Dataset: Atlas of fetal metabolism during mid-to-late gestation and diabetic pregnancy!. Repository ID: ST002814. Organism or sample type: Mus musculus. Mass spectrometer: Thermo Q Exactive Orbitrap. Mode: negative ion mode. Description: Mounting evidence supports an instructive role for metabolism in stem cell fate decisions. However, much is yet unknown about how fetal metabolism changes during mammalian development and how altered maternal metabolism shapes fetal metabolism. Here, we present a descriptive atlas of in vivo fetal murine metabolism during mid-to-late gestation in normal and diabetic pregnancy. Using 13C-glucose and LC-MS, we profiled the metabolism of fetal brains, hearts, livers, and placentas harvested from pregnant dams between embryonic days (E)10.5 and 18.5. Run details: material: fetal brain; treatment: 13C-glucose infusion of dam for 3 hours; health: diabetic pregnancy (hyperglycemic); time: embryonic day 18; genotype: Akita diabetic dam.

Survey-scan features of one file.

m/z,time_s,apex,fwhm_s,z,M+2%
378.010,229,2.1e4,19,-,-
301.072,229,2.0e4,28,-,-
407.110,229,2.0e4,22,-,-
160.948,229,1.5e4,119,-,-
250.000,229,1.3e4,16,-,-
328.106,229,1.2e4,29,-,-
164.983,229,1.1e4,88,-,-
163.060,229,1.1e4,39,-,-
187.999,232,1.2e5,38,-,-
79.956,232,9.3e4,44,-,-
377.105,232,8.8e4,38,-,-
190.017,232,8.5e4,38,-,-
166.009,232,7.4e4,19,-,-
144.065,232,3.4e4,54,-,-
409.182,232,2.9e4,38,-,-
166.007,232,2.3e4,25,-,-
100.003,232,2.3e4,47,-,-
443.956,232,2.2e4,22,-,-
306.026,232,1.8e4,19,-,-
166.004,232,1.4e4,19,-,-
193.081,235,1.5e5,44,-,-
182.934,235,8.4e4,35,-,-
417.960,235,4.6e4,32,-,-
182.974,235,3.0e4,232,-,-
251.078,235,2.7e4,38,-,-
362.969,235,2.3e4,60,-,-
355.060,235,2.1e4,31,-,-
170.019,235,1.8e4,25,-,-
383.112,235,1.7e4,22,-,-
174.055,235,1.7e4,22,-,-
244.129,235,1.5e4,51,-,-
122.023,235,1.3e4,110,-,-
380.082,235,1.1e4,19,-,-
216.087,239,1.1e5,44,-,-
326.124,239,6.9e4,41,1,-
166.010,239,6.4e4,31,-,-
166.024,239,5.7e4,38,-,-
164.057,239,5.6e4,38,-,-
167.016,239,5.5e4,28,-,-
105.045,239,5.0e4,31,-,-
164.092,239,4.9e4,28,-,-
164.014,239,4.4e4,13,-,-
400.091,239,4.3e4,60,-,-
142.050,239,3.9e4,83,-,-
379.171,239,2.7e4,16,-,-
203.103,239,2.4e4,47,-,-
357.096,239,2.4e4,25,-,-
94.989,239,2.4e4,51,-,-
112.039,239,2.1e4,176,-,-
400.160,239,2.1e4,19,-,-
180.985,239,1.7e4,19,-,-
212.053,239,1.7e4,29,-,-
165.986,239,1.6e4,31,-,-
94.982,239,1.2e4,38,-,-
165.961,242,6.8e4,35,-,-
164.047,242,5.3e4,25,-,-
183.042,242,5.2e4,41,-,-
204.032,242,3.6e4,41,-,-
340.033,242,3.3e4,38,-,-
165.997,242,3.3e4,120,-,-
150.022,242,3.2e4,41,-,-
163.039,242,3.1e4,35,-,-
74.023,242,2.7e4,28,-,-
203.032,242,2.5e4,38,-,-
364.036,242,1.7e4,44,-,-
222.061,242,1.5e4,16,-,-
353.078,242,1.5e4,12,-,-
89.044,245,1.1e5,12,-,-
147.044,245,8.5e4,28,-,-
327.023,245,7.3e4,22,-,-
462.172,245,6.2e4,19,-,-
82.953,245,5.1e4,19,-,-
454.149,245,3.5e4,32,-,-
332.144,245,3.2e4,38,-,-
440.097,245,2.5e4,22,-,-
250.075,245,2.3e4,48,-,-
301.140,245,2.2e4,41,-,-
185.012,245,2.0e4,38,-,-
248.053,245,2.0e4,25,-,-
434.075,245,1.8e4,28,-,-
165.068,245,1.8e4,12,-,-
139.050,245,1.6e4,31,-,-
394.091,245,1.5e4,32,-,-
292.140,248,1.7e5,41,1,-
178.017,248,1.5e5,38,-,-
296.099,248,1.0e5,44,-,-
338.036,248,1.0e5,35,-,-
412.104,248,8.0e4,25,-,-
298.159,248,6.0e4,38,-,-
164.126,248,5.0e4,28,-,-
434.140,248,4.7e4,25,-,-
99.007,248,4.1e4,60,-,-
164.077,248,3.6e4,16,-,-
411.108,248,3.3e4,38,-,-
351.131,248,3.2e4,22,-,-
334.026,248,2.9e4,51,-,-
392.137,248,2.8e4,28,-,-
152.034,248,2.7e4,298,-,-
353.114,248,2.2e4,16,-,-
72.992,248,2.2e4,41,-,-
327.084,248,2.1e4,51,-,-
181.114,248,1.9e4,25,-,-
404.130,251,9.3e4,32,1,-
182.971,251,8.6e4,240,-,-
265.044,251,6.6e4,28,-,-
88.953,251,4.2e4,22,-,-
279.067,251,4.2e4,16,-,-
267.059,251,3.1e4,22,-,-
244.118,251,2.7e4,82,-,-
355.015,251,2.7e4,28,-,-
210.080,251,2.7e4,280,-,-
305.036,251,2.1e4,16,-,-
258.078,251,1.9e4,16,-,-
425.012,251,1.8e4,25,-,-
260.059,251,1.6e4,25,-,-
92.044,254,1.8e5,22,-,-
90.049,254,1.2e5,28,-,-
425.119,254,7.8e4,28,-,-
111.007,254,5.7e4,64,-,-
92.038,254,4.2e4,28,-,-
410.156,254,3.9e4,16,-,-
341.079,254,3.9e4,22,-,-
253.086,254,3.8e4,223,-,-
211.008,254,3.0e4,25,-,-
85.003,254,2.2e4,54,-,-
129.999,254,1.5e4,132,-,-
114.018,254,1.4e4,132,-,-
87.007,257,1.6e5,35,-,-
90.035,257,1.1e5,25,-,-
94.049,257,9.9e4,29,-,-
182.955,257,7.8e4,89,-,-
233.083,257,4.6e4,29,-,-
133.030,257,2.6e4,28,-,-
114.023,257,1.9e4,13,-,-
288.058,257,1.7e4,163,-,-
193.061,261,1.7e5,19,-,-
89.016,261,1.6e5,25,-,-
92.030,261,1.4e5,28,-,-
433.072,261,1.2e5,32,-,-
350.108,261,8.6e4,41,-,-
115.019,261,8.1e4,28,-,-
328.044,261,7.4e4,32,-,-
192.066,261,5.8e4,25,-,-
174.039,261,5.8e4,35,-,-
92.020,261,5.0e4,25,-,-
192.997,261,4.1e4,29,-,-
185.027,261,3.5e4,73,-,-
197.005,261,3.3e4,22,-,-
273.985,261,3.2e4,29,-,-
172.060,261,3.0e4,44,-,-
166.110,261,2.9e4,86,-,-
201.057,261,2.8e4,29,-,-
94.992,261,2.8e4,54,-,-
149.055,261,2.7e4,22,-,-
95.004,261,2.6e4,117,-,-
167.053,261,2.6e4,274,-,-
118.029,261,2.2e4,16,-,-
148.060,261,2.2e4,28,-,-
224.021,264,1.6e5,19,-,-
270.975,264,1.5e5,25,-,-
223.038,264,1.4e5,28,-,-
217.034,264,1.2e5,28,-,-
130.069,264,1.1e5,13,-,-
279.038,264,8.5e4,29,-,-
287.989,264,7.4e4,29,-,-
291.995,264,7.3e4,28,-,-
435.088,264,6.0e4,35,-,-
130.080,264,5.5e4,19,-,-
366.962,264,4.6e4,25,-,-
308.073,264,4.2e4,38,-,-
379.100,264,4.0e4,22,-,-
269.979,264,3.8e4,32,-,-
188.060,264,3.4e4,25,-,-
481.192,264,3.3e4,28,-,-
93.034,264,3.1e4,32,-,-
281.035,264,3.1e4,25,-,-
333.093,264,2.6e4,22,-,-
110.034,264,2.4e4,38,-,-
305.136,264,2.2e4,25,-,-
300.110,264,2.2e4,19,-,-
189.075,264,2.1e4,160,-,-
390.114,264,2.0e4,19,-,-
265.147,264,1.9e4,29,-,-
136.068,264,1.9e4,29,-,-
113.059,264,1.9e4,38,-,-
142.086,264,1.8e4,60,-,-
136.027,264,1.8e4,16,-,-
320.091,264,1.7e4,19,-,-
192.032,264,1.7e4,19,-,-
250.144,264,1.7e4,32,-,-
335.901,264,1.6e4,35,-,-
110.988,264,1.4e4,32,-,-
89.010,267,1.5e5,16,-,-
130.101,267,1.5e5,12,-,-
374.156,267,1.2e5,19,1,-
157.012,267,1.2e5,29,-,-
346.118,267,6.9e4,25,-,-
154.946,267,6.2e4,38,-,-
413.167,267,4.3e4,29,-,-
232.924,267,4.2e4,38,-,-
130.066,267,4.2e4,34,-,-
239.039,267,4.0e4,28,-,-
173.956,267,3.4e4,60,-,-
298.989,267,3.2e4,28,-,-
174.954,267,2.5e4,129,-,-
114.935,267,1.4e4,32,-,-
193.071,270,2.1e5,29,-,-
130.070,270,1.6e5,35,-,-
130.125,270,1.5e5,19,-,-
304.052,270,1.3e5,25,-,-
182.936,270,1.2e5,134,-,-
182.896,270,1.0e5,16,-,-
130.091,270,9.7e4,38,-,-
226.082,270,9.4e4,29,-,-
132.090,270,5.7e4,38,-,-
343.063,270,5.3e4,48,-,-
174.076,270,4.6e4,41,-,-
145.013,270,4.6e4,35,-,-
130.106,270,4.0e4,35,-,-
278.070,270,3.5e4,38,-,-
231.098,270,3.4e4,32,-,-
376.171,270,3.1e4,16,-,-
324.074,270,2.9e4,26,-,-
288.107,270,2.7e4,22,-,-
451.145,270,2.4e4,13,-,-
230.114,270,2.3e4,16,-,-
130.075,270,2.2e4,34,-,-
134.972,270,2.0e4,147,-,-
160.948,270,2.0e4,60,-,-
396.071,273,1.8e5,19,1,-
207.076,273,1.7e5,26,-,-
129.037,273,9.8e4,10,-,-
140.070,273,7.5e4,204,-,-
91.021,273,6.3e4,19,-,-
336.898,273,4.7e4,160,-,-
151.981,273,4.6e4,28,-,-
298.023,273,3.4e4,22,-,-
205.090,273,3.4e4,50,-,-
381.042,273,3.2e4,16,-,-
208.934,273,3.1e4,25,-,-
182.930,273,3.0e4,32,-,-
398.087,273,2.7e4,13,-,-
283.163,273,2.2e4,19,-,-
153.001,273,2.0e4,19,-,-
159.121,273,1.9e4,22,-,-
217.051,273,1.9e4,16,-,-
260.129,273,1.7e4,170,-,-
235.039,273,1.6e4,19,-,-
169.016,276,1.5e5,28,-,-
325.967,276,8.4e4,25,-,-
270.101,276,7.5e4,32,-,-
130.090,276,7.5e4,34,-,-
144.974,276,7.1e4,57,-,-
372.104,276,4.4e4,13,-,-
342.013,276,4.3e4,22,-,-
242.103,276,4.2e4,95,-,-
158.081,276,3.7e4,76,-,-
197.021,276,3.7e4,32,-,-
130.093,276,3.4e4,35,-,-
226.074,276,2.8e4,28,-,-
266.115,276,2.6e4,28,-,-
166.031,276,2.6e4,70,-,-
166.060,276,2.6e4,38,-,-
370.091,276,2.5e4,16,-,-
173.983,276,2.5e4,25,-,-
144.044,276,2.3e4,22,-,-
391.047,276,2.3e4,32,-,-
286.090,276,2.0e4,16,-,-
363.089,276,1.9e4,19,-,-
236.059,276,1.9e4,22,-,-
173.092,276,1.9e4,32,-,-
214.069,276,1.7e4,22,-,-
131.070,276,1.5e4,88,-,-
130.103,279,1.8e5,19,-,-
160.097,279,1.7e5,35,1,-
264.108,279,1.1e5,35,-,-
130.126,279,1.1e5,32,-,-
182.991,279,1.1e5,44,-,-
130.081,279,1.0e5,32,-,-
115.002,279,8.7e4,195,-,-
182.933,279,6.7e4,10,-,-
348.090,279,6.2e4,32,-,-
118.050,279,5.4e4,50,-,-
131.083,279,4.9e4,38,-,-
184.988,279,3.8e4,127,-,-
159.076,279,3.7e4,25,-,-
196.072,279,3.5e4,28,-,-
152.052,279,3.3e4,25,-,-
94.990,279,3.0e4,57,-,-
166.077,279,2.9e4,22,-,-
151.996,279,2.6e4,16,-,-
128.050,279,2.5e4,22,-,-
142.995,279,2.4e4,32,-,-
130.094,279,2.3e4,28,-,-
204.114,279,2.2e4,35,-,-
393.071,279,1.6e4,32,-,-
239.064,279,1.4e4,22,-,-
322.113,283,1.8e5,32,1,-
202.107,283,1.3e5,38,-,-
158.117,283,1.2e5,35,-,-
411.126,283,6.2e4,32,-,-
151.952,283,4.2e4,19,-,-
160.124,283,2.2e4,25,-,-
237.950,283,2.0e4,16,-,-
184.097,283,1.9e4,25,-,-
339.122,283,1.8e4,25,-,-
182.897,286,1.1e5,69,-,-
236.004,286,1.1e5,38,-,-
280.078,286,8.7e4,22,-,-
281.098,286,7.7e4,16,-,-
149.044,286,6.2e4,13,-,-
146.965,286,6.1e4,16,-,-
267.083,286,4.9e4,19,-,-
273.076,286,3.6e4,22,-,-
386.120,286,3.2e4,32,-,-
150.016,286,3.0e4,22,-,-
300.119,286,2.9e4,19,-,-
313.930,286,2.8e4,22,-,-
182.998,286,2.7e4,60,-,-
179.066,286,2.7e4,25,-,-
184.951,286,2.4e4,57,-,-
236.952,286,2.3e4,22,-,-
444.197,286,2.2e4,25,-,-
130.098,286,2.2e4,13,-,-
176.055,289,1.3e5,28,-,-
302.000,289,8.5e4,38,-,-
280.085,289,7.6e4,32,-,-
308.080,289,2.0e4,22,-,-
128.072,289,2.0e4,22,-,-
310.096,292,1.3e5,32,1,-
316.116,292,5.4e4,35,-,-
147.995,292,5.2e4,25,-,-
250.067,292,4.7e4,22,-,-
156.012,292,4.6e4,25,-,-
182.048,292,3.9e4,22,-,-
392.112,292,3.6e4,16,-,-
148.064,292,3.4e4,12,-,-
296.073,292,3.0e4,16,-,-
233.021,292,2.9e4,16,-,-
139.050,292,2.7e4,25,-,-
184.990,292,2.2e4,38,-,-
166.078,292,2.0e4,13,-,-
470.008,292,1.6e4,16,-,-
370.954,292,1.2e4,28,-,-
253.049,295,1.4e5,25,-,-
188.035,295,8.7e4,22,-,-
130.049,295,7.2e4,22,-,-
189.087,295,6.2e4,25,-,-
244.031,295,5.7e4,19,-,-
319.076,295,5.7e4,16,-,-
100.039,295,4.5e4,28,-,-
232.025,295,3.5e4,16,-,-
390.133,295,3.4e4,28,-,-
359.131,295,3.2e4,19,-,-
253.031,295,3.0e4,35,-,-
317.100,295,2.6e4,28,-,-
447.208,295,2.4e4,25,-,-
185.092,295,2.1e4,38,-,-
388.136,295,2.0e4,19,-,-
478.160,295,2.0e4,22,-,-
248.077,295,1.9e4,38,-,-
170.081,295,1.9e4,110,-,-
265.121,295,1.7e4,25,-,-
246.109,295,1.6e4,19,-,-
114.957,295,1.5e4,126,-,-
148.090,299,6.4e4,16,-,-
148.023,299,6.1e4,19,-,-
146.091,299,5.2e4,13,-,-
148.036,299,3.9e4,19,-,-
337.087,299,3.9e4,28,-,-
148.038,299,3.5e4,13,-,-
127.050,299,3.4e4,28,-,-
390.115,299,2.6e4,13,-,-
209.041,299,2.5e4,16,-,-
266.089,299,2.4e4,25,-,-
283.133,299,2.3e4,16,-,-
330.068,299,2.0e4,16,-,-
384.152,299,1.8e4,16,-,-
126.018,302,1.7e5,25,-,-
116.034,302,1.6e5,28,-,-
278.124,302,9.8e4,25,1,-
182.988,302,9.5e4,47,-,-
148.061,302,4.6e4,19,-,-
284.144,302,4.5e4,25,-,-
198.054,302,4.4e4,22,-,-
374.114,302,4.3e4,19,-,-
184.933,302,3.8e4,121,-,-
317.994,302,3.8e4,19,-,-
104.034,302,3.3e4,22,-,-
182.012,302,3.2e4,19,-,-
361.037,302,3.1e4,19,-,-
94.969,302,3.0e4,124,-,-
293.098,302,2.5e4,13,-,-
406.197,302,2.4e4,16,-,-
266.062,302,2.1e4,16,-,-
137.985,302,1.6e4,35,-,-
82.028,302,1.6e4,16,-,-
418.182,302,1.5e4,25,-,-
320.010,305,1.8e5,19,-,-
320.161,305,1.1e5,19,-,-
